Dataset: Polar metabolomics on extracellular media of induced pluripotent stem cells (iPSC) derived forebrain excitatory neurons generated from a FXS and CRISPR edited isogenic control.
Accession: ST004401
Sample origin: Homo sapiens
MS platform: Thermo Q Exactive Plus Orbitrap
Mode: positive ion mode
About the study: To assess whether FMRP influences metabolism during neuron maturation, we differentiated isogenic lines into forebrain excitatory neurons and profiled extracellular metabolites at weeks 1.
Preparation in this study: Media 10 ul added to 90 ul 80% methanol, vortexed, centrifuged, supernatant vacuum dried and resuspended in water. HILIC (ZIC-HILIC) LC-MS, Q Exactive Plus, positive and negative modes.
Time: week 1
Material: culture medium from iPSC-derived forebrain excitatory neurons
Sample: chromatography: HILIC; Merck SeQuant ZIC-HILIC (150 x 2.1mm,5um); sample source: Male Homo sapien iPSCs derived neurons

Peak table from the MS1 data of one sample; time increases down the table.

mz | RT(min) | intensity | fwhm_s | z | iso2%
165.102 | 11.57 | 2.7e4 | 33 | - | -
88.079 | 11.57 | 2.5e4 | 19 | - | -
126.103 | 11.57 | 2.3e4 | 54 | - | -
130.933 | 11.57 | 1.9e4 | 15 | - | -
181.097 | 11.57 | 1.8e4 | 15 | - | -
117.139 | 11.57 | 1.7e4 | 16 | - | -
115.123 | 11.60 | 1.8e5 | 103 | - | -
100.025 | 11.60 | 3.2e4 | 97 | - | -
211.952 | 11.60 | 2.8e4 | 76 | - | -
168.102 | 11.60 | 2.6e4 | 22 | - | -
87.045 | 11.60 | 2.3e4 | 13 | - | -
240.170 | 11.60 | 2.0e4 | 16 | - | -
290.034 | 11.62 | 3.2e4 | 70 | - | -
106.053 | 11.62 | 3.2e4 | 26 | - | -
130.032 | 11.62 | 2.3e4 | 17 | - | -
167.093 | 11.62 | 2.2e4 | 10 | - | -
251.200 | 11.62 | 1.7e4 | 9 | - | -
144.927 | 11.67 | 5.9e4 | 76 | - | -
238.898 | 11.67 | 3.2e4 | 64 | - | -
200.041 | 11.67 | 2.9e4 | 47 | - | -
250.093 | 11.67 | 2.7e4 | 60 | - | -
429.278 | 11.67 | 2.4e4 | 55 | - | -
149.071 | 11.67 | 2.3e4 | 65 | - | -
253.965 | 11.67 | 1.8e4 | 15 | - | -
133.097 | 11.69 | 2.3e5 | 19 | - | -
234.918 | 11.69 | 4.2e4 | 71 | - | -
188.941 | 11.69 | 2.8e4 | 49 | - | -
187.945 | 11.69 | 2.4e4 | 44 | - | -
316.188 | 11.69 | 2.1e4 | 12 | - | -
118.082 | 11.72 | 7.5e4 | 41 | - | -
222.920 | 11.72 | 4.3e4 | 71 | - | -
157.108 | 11.72 | 3.2e4 | 23 | - | -
170.925 | 11.72 | 2.1e4 | 10 | - | -
200.201 | 11.72 | 2.1e4 | 32 | - | -
183.028 | 11.72 | 1.7e4 | 20 | - | -
186.912 | 11.74 | 4.6e4 | 70 | - | -
118.092 | 11.74 | 3.3e4 | 6 | - | -
105.070 | 11.74 | 2.8e4 | 110 | - | -
123.092 | 11.74 | 2.4e4 | 70 | - | -
190.134 | 11.74 | 2.0e4 | 9 | - | -
168.065 | 11.74 | 1.6e4 | 15 | - | -
201.973 | 11.76 | 6.0e4 | 77 | - | -
120.092 | 11.76 | 2.9e4 | 20 | - | -
283.165 | 11.76 | 2.3e4 | 39 | - | -
165.071 | 11.76 | 2.1e4 | 49 | - | -
183.168 | 11.76 | 2.0e4 | 26 | - | -
326.280 | 11.76 | 2.0e4 | 7 | - | -
199.041 | 11.76 | 2.0e4 | 44 | - | -
187.108 | 11.76 | 1.6e4 | 9 | - | -
104.071 | 11.79 | 3.8e5 | 134 | - | -
252.144 | 11.79 | 2.9e4 | 70 | - | -
236.073 | 11.79 | 2.6e4 | 16 | - | -
172.146 | 11.79 | 2.1e4 | 19 | - | -
175.144 | 11.84 | 3.2e4 | 23 | - | -
198.906 | 11.84 | 2.9e4 | 68 | - | -
118.069 | 11.84 | 2.2e4 | 35 | - | -
121.084 | 11.86 | 2.7e4 | 79 | - | -
244.902 | 11.86 | 2.4e4 | 31 | - | -
240.108 | 11.86 | 2.4e4 | 16 | - | -
198.007 | 11.86 | 2.1e4 | 17 | - | -
155.107 | 11.86 | 2.0e4 | 10 | - | -
108.081 | 11.86 | 1.9e4 | 9 | - | -
236.897 | 11.89 | 4.1e4 | 77 | - | -
202.108 | 11.89 | 3.9e4 | 92 | - | -
275.091 | 11.89 | 3.4e4 | 78 | - | -
119.049 | 11.89 | 1.9e4 | 26 | - | -
220.919 | 11.91 | 5.6e4 | 74 | - | -
268.893 | 11.91 | 3.5e4 | 74 | - | -
106.051 | 11.91 | 2.8e4 | 19 | - | -
143.011 | 11.91 | 2.2e4 | 25 | - | -
94.045 | 11.91 | 2.0e4 | 20 | - | -
204.066 | 11.91 | 2.0e4 | 19 | - | -
308.886 | 11.91 | 1.8e4 | 16 | - | -
142.948 | 11.93 | 1.1e5 | 86 | - | -
203.956 | 11.93 | 4.2e4 | 74 | - | -
260.912 | 11.93 | 4.0e4 | 74 | - | -
212.033 | 11.93 | 3.4e4 | 76 | - | -
220.925 | 11.93 | 3.3e4 | 86 | - | -
118.092 | 11.93 | 2.9e4 | 49 | - | -
173.129 | 11.93 | 2.9e4 | 87 | - | -
212.986 | 11.93 | 2.5e4 | 41 | - | -
130.098 | 11.93 | 2.4e4 | 44 | - | -
189.135 | 11.93 | 2.4e4 | 13 | - | -
203.184 | 11.93 | 2.4e4 | 86 | - | -
187.108 | 11.93 | 2.3e4 | 36 | - | -
154.053 | 11.93 | 2.2e4 | 17 | - | -
85.051 | 11.93 | 1.9e4 | 15 | - | -
164.930 | 11.96 | 1.1e5 | 77 | - | -
197.008 | 11.96 | 9.7e4 | 83 | - | -
164.107 | 11.96 | 2.8e4 | 66 | - | -
107.049 | 11.96 | 2.4e4 | 41 | - | -
274.910 | 11.96 | 2.3e4 | 48 | - | -
185.128 | 11.96 | 1.9e4 | 22 | - | -
113.060 | 11.98 | 2.3e4 | 29 | - | -
183.113 | 11.98 | 2.2e4 | 20 | - | -
160.116 | 11.98 | 1.9e4 | 13 | - | -
300.905 | 11.98 | 1.9e4 | 13 | - | -
96.958 | 12.01 | 8.9e4 | 83 | - | -
203.007 | 12.01 | 8.9e4 | 77 | - | -
316.188 | 12.01 | 3.1e4 | 26 | - | -
215.094 | 12.01 | 2.8e4 | 25 | - | -
291.068 | 12.01 | 2.8e4 | 45 | - | -
263.146 | 12.01 | 2.6e4 | 67 | - | -
179.118 | 12.01 | 2.1e4 | 20 | - | -
118.093 | 12.01 | 2.1e4 | 7 | - | -
253.023 | 12.01 | 1.8e4 | 10 | - | -
213.123 | 12.03 | 2.9e4 | 44 | - | -
106.053 | 12.03 | 2.6e4 | 22 | - | -
74.103 | 12.03 | 2.6e4 | 10 | - | -
124.004 | 12.06 | 2.9e4 | 38 | - | -
257.930 | 12.06 | 2.4e4 | 55 | - | -
95.061 | 12.08 | 3.9e5 | 26 | - | -
85.051 | 12.08 | 2.5e4 | 30 | - | -
242.914 | 12.08 | 2.2e4 | 20 | - | -
150.128 | 12.08 | 2.0e4 | 25 | - | -
174.112 | 12.08 | 1.6e4 | 13 | - | -
241.180 | 12.10 | 2.7e4 | 38 | - | -
147.055 | 12.10 | 2.1e4 | 7 | - | -
168.946 | 12.13 | 3.5e4 | 74 | - | -
274.057 | 12.13 | 3.0e4 | 62 | - | -
163.033 | 12.13 | 2.1e4 | 25 | - | -
261.121 | 12.13 | 1.9e4 | 13 | - | -
184.133 | 12.13 | 1.9e4 | 26 | - | -
186.944 | 12.15 | 1.5e5 | 76 | - | -
195.974 | 12.15 | 8.6e4 | 77 | - | -
292.908 | 12.15 | 2.3e4 | 16 | - | -
242.175 | 12.15 | 2.2e4 | 29 | - | -
278.202 | 12.15 | 2.1e4 | 16 | - | -
195.138 | 12.15 | 2.0e4 | 23 | - | -
290.269 | 12.15 | 1.8e4 | 9 | - | -
156.042 | 12.18 | 1.2e5 | 106 | - | -
121.084 | 12.18 | 2.8e4 | 32 | - | -
74.091 | 12.18 | 2.6e4 | 26 | - | -
326.280 | 12.18 | 1.9e4 | 22 | - | -
120.093 | 12.18 | 1.8e4 | 12 | - | -
119.093 | 12.18 | 1.6e4 | 23 | - | -
154.948 | 12.20 | 3.5e4 | 73 | - | -
286.237 | 12.20 | 2.2e4 | 25 | - | -
105.074 | 12.20 | 2.0e4 | 23 | - | -
136.950 | 12.22 | 1.0e5 | 78 | - | -
373.321 | 12.22 | 2.5e4 | 26 | - | -
291.640 | 12.22 | 2.4e4 | 7 | - | -
283.165 | 12.22 | 2.0e4 | 12 | - | -
87.045 | 12.22 | 1.7e4 | 36 | - | -
217.950 | 12.25 | 7.3e4 | 77 | - | -
239.932 | 12.25 | 3.8e4 | 77 | - | -
118.069 | 12.25 | 2.3e4 | 15 | - | -
219.983 | 12.25 | 2.1e4 | 17 | - | -
122.970 | 12.25 | 1.9e4 | 20 | - | -
162.929 | 12.27 | 9.0e4 | 76 | - | -
164.107 | 12.27 | 2.3e4 | 22 | - | -
220.170 | 12.27 | 2.2e4 | 17 | - | -
244.902 | 12.27 | 2.0e4 | 7 | - | -
181.031 | 12.30 | 6.3e4 | 83 | - | -
274.910 | 12.30 | 2.5e4 | 6 | - | -
104.037 | 12.30 | 2.0e4 | 36 | - | -
183.028 | 12.30 | 2.0e4 | 9 | - | -
137.059 | 12.30 | 2.0e4 | 13 | - | -
120.972 | 12.32 | 1.0e5 | 78 | - | -
226.936 | 12.32 | 5.2e4 | 74 | - | -
219.989 | 12.32 | 2.9e4 | 73 | - | -
194.940 | 12.32 | 2.7e4 | 76 | - | -
134.081 | 12.32 | 2.4e4 | 42 | - | -
117.960 | 12.32 | 2.2e4 | 29 | - | -
141.051 | 12.35 | 2.5e5 | 97 | - | -
111.044 | 12.35 | 3.3e4 | 72 | - | -
143.154 | 12.35 | 3.2e4 | 89 | - | -
190.134 | 12.35 | 2.5e4 | 22 | - | -
175.144 | 12.35 | 2.3e4 | 16 | - | -
173.992 | 12.35 | 2.3e4 | 49 | - | -
187.945 | 12.35 | 2.1e4 | 12 | - | -
132.056 | 12.35 | 2.0e4 | 15 | - | -
126.103 | 12.37 | 2.9e4 | 25 | - | -
172.146 | 12.37 | 2.3e4 | 39 | - | -
202.922 | 12.39 | 1.5e5 | 78 | - | -
122.006 | 12.39 | 1.3e5 | 80 | - | -
155.982 | 12.39 | 8.1e4 | 83 | - | -
160.097 | 12.39 | 3.4e4 | 42 | - | -
94.045 | 12.39 | 3.0e4 | 15 | - | -
160.133 | 12.39 | 1.7e4 | 20 | - | -
135.077 | 12.42 | 2.7e4 | 60 | - | -
124.004 | 12.42 | 2.3e4 | 15 | - | -
186.149 | 12.42 | 2.2e4 | 20 | - | -
182.093 | 12.42 | 1.8e4 | 12 | - | -
163.098 | 12.44 | 2.7e4 | 16 | - | -
106.052 | 12.44 | 2.5e4 | 9 | - | -
242.175 | 12.44 | 2.3e4 | 13 | - | -
84.056 | 12.44 | 2.3e4 | 13 | - | -
238.180 | 12.44 | 2.2e4 | 14 | - | -
153.066 | 12.47 | 2.3e4 | 23 | - | -
81.070 | 12.49 | 2.2e4 | 9 | - | -
160.116 | 12.49 | 2.1e4 | 15 | - | -
128.143 | 12.52 | 2.1e4 | 20 | - | -
273.142 | 12.54 | 7.2e4 | 19 | - | -
202.108 | 12.54 | 2.1e4 | 16 | - | -
234.133 | 12.56 | 1.5e5 | 19 | - | -
150.091 | 12.56 | 3.7e4 | 94 | - | -
252.157 | 12.56 | 3.5e4 | 14 | - | -
195.113 | 12.56 | 2.1e4 | 30 | - | -
124.039 | 12.56 | 1.8e4 | 9 | - | -
289.041 | 12.59 | 4.4e4 | 29 | - | -
216.123 | 12.59 | 3.4e4 | 30 | - | -
130.080 | 12.59 | 3.0e4 | 10 | - | -
71.069 | 12.59 | 2.9e4 | 25 | - | -
130.097 | 12.59 | 2.0e4 | 12 | - | -
215.139 | 12.61 | 1.2e5 | 20 | - | -
123.081 | 12.61 | 2.1e4 | 12 | - | -
148.087 | 12.61 | 1.9e4 | 12 | - | -
95.061 | 12.64 | 4.0e5 | 26 | - | -
198.112 | 12.64 | 1.3e5 | 32 | - | -
267.059 | 12.64 | 4.9e4 | 23 | - | -
232.040 | 12.64 | 3.3e4 | 10 | - | -
146.060 | 12.64 | 2.2e4 | 14 | - | -
183.168 | 12.64 | 2.2e4 | 9 | - | -
235.137 | 12.64 | 1.8e4 | 13 | - | -
226.086 | 12.66 | 2.1e5 | 26 | - | -
311.035 | 12.66 | 4.6e4 | 29 | - | -
211.072 | 12.66 | 3.9e4 | 33 | - | -
297.041 | 12.66 | 3.8e4 | 28 | - | -
208.170 | 12.66 | 2.9e4 | 26 | - | -
107.049 | 12.66 | 2.3e4 | 55 | - | -
81.070 | 12.66 | 2.2e4 | 22 | - | -
250.051 | 12.68 | 4.0e5 | 26 | 1 | 9
212.106 | 12.68 | 1.1e5 | 30 | - | -
147.119 | 12.68 | 9.9e4 | 17 | - | -
130.091 | 12.68 | 6.8e4 | 14 | - | -
82.066 | 12.68 | 6.1e4 | 30 | - | -
236.073 | 12.68 | 4.9e4 | 26 | - | -
283.043 | 12.68 | 4.3e4 | 36 | - | -
393.139 | 12.68 | 4.3e4 | 22 | - | -
499.253 | 12.68 | 3.1e4 | 10 | - | -
527.251 | 12.68 | 2.7e4 | 6 | - | -
213.123 | 12.68 | 2.6e4 | 12 | - | -
169.095 | 12.71 | 3.0e5 | 17 | - | -
153.133 | 12.71 | 2.8e5 | 17 | - | -
136.106 | 12.71 | 1.9e5 | 17 | - | -
315.187 | 12.71 | 1.8e5 | 17 | 1 | 19
331.165 | 12.71 | 1.4e5 | 17 | - | -
231.069 | 12.71 | 1.3e5 | 32 | - | -
112.076 | 12.71 | 1.1e5 | 25 | - | -
89.098 | 12.71 | 1.0e5 | 17 | - | -
521.235 | 12.71 | 5.8e4 | 12 | - | -
477.270 | 12.71 | 5.0e4 | 13 | - | -
228.119 | 12.71 | 3.6e4 | 26 | - | -
174.149 | 12.71 | 2.8e4 | 7 | - | -
324.217 | 12.71 | 2.8e4 | 52 | - | -
240.170 | 12.71 | 2.7e4 | 10 | - | -
149.013 | 12.71 | 2.6e4 | 10 | - | -
244.059 | 12.71 | 2.5e4 | 20 | - | -
275.175 | 12.71 | 1.8e4 | 20 | - | -
209.075 | 12.73 | 2.2e5 | 30 | - | -
337.169 | 12.73 | 1.6e5 | 16 | 1 | -
359.164 | 12.73 | 1.2e5 | 20 | - | -
101.108 | 12.73 | 9.8e4 | 19 | - | -
267.113 | 12.73 | 8.5e4 | 26 | - | -
140.068 | 12.73 | 6.7e4 | 17 | - | -
266.079 | 12.73 | 6.5e4 | 29 | - | -
265.139 | 12.73 | 6.3e4 | 29 | - | -
212.085 | 12.73 | 5.9e4 | 126 | - | -
244.097 | 12.73 | 5.2e4 | 25 | - | -
582.272 | 12.73 | 4.6e4 | 23 | - | -
263.146 | 12.73 | 4.0e4 | 29 | - | -
216.066 | 12.73 | 3.9e4 | 35 | - | -
435.146 | 12.73 | 3.6e4 | 17 | - | -
179.118 | 12.73 | 3.1e4 | 32 | - | -
93.045 | 12.73 | 2.7e4 | 29 | - | -
134.081 | 12.73 | 2.7e4 | 16 | - | -
185.069 | 12.73 | 2.7e4 | 9 | - | -
371.120 | 12.73 | 2.6e4 | 12 | - | -
353.147 | 12.76 | 9.0e4 | 20 | - | -
423.182 | 12.76 | 7.2e4 | 19 | - | -
413.164 | 12.76 | 4.9e4 | 16 | - | -
600.283 | 12.76 | 4.3e4 | 23 | - | -
165.102 | 12.76 | 2.9e4 | 65 | - | -
286.237 | 12.76 | 2.3e4 | 19 | - | -
110.073 | 12.76 | 2.3e4 | 17 | - | -
305.018 | 12.76 | 2.0e4 | 10 | - | -
210.109 | 12.78 | 1.7e5 | 28 | - | -
212.084 | 12.78 | 8.0e4 | 26 | - | -
147.118 | 12.78 | 7.5e4 | 16 | - | -
212.103 | 12.78 | 5.8e4 | 26 | - | -
377.162 | 12.78 | 5.1e4 | 19 | - | -
402.164 | 12.78 | 4.1e4 | 22 | - | -
162.097 | 12.78 | 3.6e4 | 36 | - | -
180.138 | 12.78 | 2.5e4 | 14 | - | -
192.080 | 12.80 | 6.2e4 | 16 | - | -
365.105 | 12.80 | 5.7e4 | 22 | - | -
360.196 | 12.80 | 4.4e4 | 16 | - | -
265.044 | 12.80 | 4.3e4 | 36 | - | -
445.164 | 12.80 | 3.7e4 | 23 | - | -
399.156 | 12.80 | 3.6e4 | 19 | - | -
210.075 | 12.80 | 3.0e4 | 13 | - | -
164.107 | 12.80 | 2.7e4 | 20 | - | -
189.123 | 12.80 | 2.6e4 | 29 | - | -
225.052 | 12.83 | 1.3e5 | 29 | - | -
280.162 | 12.83 | 3.9e4 | 52 | - | -
197.128 | 12.83 | 3.2e4 | 105 | - | -
135.076 | 12.83 | 2.6e4 | 19 | - | -
243.063 | 12.83 | 2.5e4 | 17 | - | -
160.133 | 12.83 | 2.1e4 | 9 | - | -
284.076 | 12.85 | 4.8e4 | 30 | - | -
215.094 | 12.85 | 4.4e4 | 39 | - | -
113.060 | 12.85 | 2.9e4 | 19 | - | -
267.065 | 12.85 | 2.9e4 | 30 | - | -
209.128 | 12.85 | 2.8e4 | 59 | - | -
173.128 | 12.88 | 4.0e4 | 39 | - | -
128.071 | 12.90 | 3.8e5 | 117 | - | -
249.067 | 12.90 | 1.1e5 | 36 | - | -
291.024 | 12.90 | 4.7e4 | 36 | - | -
331.016 | 12.90 | 3.9e4 | 38 | - | -
315.039 | 12.90 | 3.4e4 | 36 | - | -
349.014 | 12.90 | 2.9e4 | 13 | - | -
227.102 | 12.90 | 2.4e4 | 9 | - | -
74.077 | 12.90 | 2.0e4 | 16 | - | -
291.640 | 12.93 | 2.6e4 | 43 | - | -
129.074 | 12.97 | 4.0e4 | 39 | - | -
147.076 | 12.97 | 2.6e4 | 12 | - | -
223.954 | 13.00 | 2.5e4 | 14 | - | -
103.055 | 13.00 | 2.5e4 | 10 | - | -
203.956 | 13.00 | 2.4e4 | 17 | - | -
260.912 | 13.00 | 2.0e4 | 12 | - | -
124.041 | 13.02 | 1.5e5 | 17 | - | -
156.981 | 13.02 | 4.3e4 | 16 | - | -
220.919 | 13.02 | 3.9e4 | 17 | - | -
149.082 | 13.02 | 3.2e4 | 16 | - | -
398.265 | 13.02 | 2.8e4 | 19 | - | -
100.025 | 13.05 | 3.1e4 | 16 | - | -
212.033 | 13.05 | 2.6e4 | 6 | - | -
187.108 | 13.05 | 2.4e4 | 9 | - | -
128.144 | 13.05 | 2.4e4 | 49 | - | -
150.091 | 13.07 | 2.8e4 | 16 | - | -
220.925 | 13.07 | 2.7e4 | 22 | - | -
236.897 | 13.07 | 2.6e4 | 12 | - | -
175.110 | 13.09 | 2.3e5 | 25 | - | -
201.972 | 13.09 | 3.6e4 | 27 | - | -
242.175 | 13.09 | 3.3e4 | 30 | - | -
155.081 | 13.09 | 3.0e4 | 42 | - | -
170.081 | 13.09 | 2.8e4 | 35 | - | -
117.139 | 13.09 | 2.7e4 | 13 | - | -
106.052 | 13.09 | 2.6e4 | 25 | - | -
186.149 | 13.09 | 2.2e4 | 12 | - | -
74.061 | 13.12 | 2.6e5 | 204 | - | -
94.046 | 13.12 | 2.4e4 | 12 | - | -
179.154 | 13.14 | 9.7e4 | 59 | - | -
160.097 | 13.14 | 3.2e4 | 90 | - | -
234.918 | 13.14 | 3.1e4 | 12 | - | -
175.107 | 13.17 | 9.3e4 | 23 | - | -
175.112 | 13.19 | 2.6e5 | 16 | - | -
175.193 | 13.19 | 4.1e4 | 14 | - | -
137.107 | 13.19 | 3.3e4 | 14 | - | -
169.072 | 13.19 | 3.0e4 | 10 | - | -
160.133 | 13.19 | 2.8e4 | 13 | - | -
171.109 | 13.19 | 2.5e4 | 13 | - | -
140.071 | 13.19 | 2.4e4 | 14 | - | -
167.107 | 13.19 | 2.4e4 | 13 | - | -
238.115 | 13.21 | 1.8e5 | 25 | - | -
157.108 | 13.21 | 9.7e4 | 22 | - | -
175.140 | 13.21 | 9.0e4 | 17 | - | -
175.131 | 13.21 | 6.0e4 | 29 | - | -
156.149 | 13.21 | 2.8e4 | 9 | - | -
118.074 | 13.21 | 2.5e4 | 13 | - | -
219.083 | 13.24 | 3.7e5 | 26 | - | -
175.125 | 13.24 | 2.5e5 | 23 | - | -
237.081 | 13.24 | 1.3e5 | 25 | - | -
179.090 | 13.24 | 1.1e5 | 23 | - | -
393.194 | 13.24 | 5.2e4 | 10 | - | -
175.104 | 13.24 | 4.1e4 | 16 | - | -
393.181 | 13.24 | 3.1e4 | 14 | - | -
371.212 | 13.26 | 1.1e5 | 13 | - | -
349.230 | 13.26 | 1.1e5 | 14 | - | -
180.136 | 13.26 | 8.3e4 | 20 | - | -
292.198 | 13.26 | 8.0e4 | 23 | - | -
368.196 | 13.26 | 6.5e4 | 17 | - | -
114.103 | 13.26 | 5.9e4 | 25 | - | -
74.091 | 13.26 | 4.2e4 | 45 | - | -
71.069 | 13.26 | 3.0e4 | 43 | - | -
371.200 | 13.26 | 2.7e4 | 10 | - | -
146.977 | 13.26 | 2.3e4 | 64 | - | -
317.047 | 13.26 | 2.2e4 | 22 | - | -
153.091 | 13.26 | 2.0e4 | 14 | - | -
110.072 | 13.29 | 3.3e5 | 96 | - | -
103.956 | 13.29 | 6.0e4 | 96 | - | -
147.984 | 13.29 | 5.7e4 | 97 | - | -
259.075 | 13.29 | 5.5e4 | 22 | - | -
241.065 | 13.29 | 4.9e4 | 25 | - | -
392.226 | 13.29 | 4.5e4 | 23 | - | -
317.060 | 13.29 | 4.2e4 | 17 | - | -
235.048 | 13.29 | 3.4e4 | 13 | - | -
154.097 | 13.29 | 2.7e4 | 25 | - | -
115.123 | 13.31 | 2.5e5 | 123 | - | -
254.092 | 13.31 | 1.5e5 | 22 | - | -
120.091 | 13.31 | 5.3e4 | 117 | - | -
159.096 | 13.31 | 5.0e4 | 22 | - | -
131.129 | 13.31 | 4.8e4 | 16 | - | -
180.074 | 13.31 | 4.1e4 | 16 | - | -
203.121 | 13.31 | 3.9e4 | 22 | - | -
169.142 | 13.31 | 3.9e4 | 80 | - | -
164.107 | 13.31 | 3.6e4 | 90 | - | -
325.047 | 13.31 | 3.5e4 | 16 | - | -
259.063 | 13.31 | 3.4e4 | 19 | - | -
